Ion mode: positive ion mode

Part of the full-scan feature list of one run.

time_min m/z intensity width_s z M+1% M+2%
3.77 140.952 8.0e1 15 - - -
3.77 225.073 6.4e1 3 - - -
3.77 386.119 5.7e1 4 - - -
3.77 177.055 5.3e1 21 - - -
3.77 176.968 5.2e1 3 - - -
3.78 186.981 8.6e1 3 - - -
3.79 112.018 3.5e1 4 - - -
3.80 114.961 4.7e1 10 - - -
3.81 408.129 4.5e1 3 - - -
3.81 484.138 3.3e1 3 - - -
3.81 281.055 3.1e1 7 - - -
3.81 294.096 4.0e1 3 - - -
3.81 383.840 2.9e1 8 - - -
3.82 328.030 1.2e2 4 - - -
3.82 371.056 5.3e1 3 - - -
3.82 297.080 3.7e1 12 - - -
3.85 540.172 3.6e1 4 - - -
3.86 398.111 9.2e1 3 - - -
3.86 712.076 7.8e1 3 - - -
3.86 381.110 6.9e1 3 - - -
3.86 455.040 6.8e1 2 - - -
3.86 697.053 5.7e1 3 - - -
3.86 713.089 4.3e1 3 - - -
3.86 218.052 3.6e1 4 - - -
3.86 269.061 1.2e2 4 - - -
3.86 452.034 1.1e2 4 1 30 -
3.86 219.056 9.3e1 4 - - -
3.86 336.015 9.1e1 4 - - -
3.86 415.117 7.4e1 5 - - -
3.86 714.070 4.9e1 2 - - -
3.86 380.104 4.7e1 4 - - -
3.86 421.108 3.4e1 3 - - -
3.87 177.073 1.2e2 3 - - -
3.87 186.079 5.7e1 4 - - -
3.88 540.995 6.2e1 6 - - -
3.88 223.059 3.5e1 7 - - -
3.89 297.085 3.5e1 16 - - -
3.89 355.119 3.3e1 3 - - -
3.89 403.112 3.0e1 3 - - -
3.90 322.022 4.9e1 3 - - -
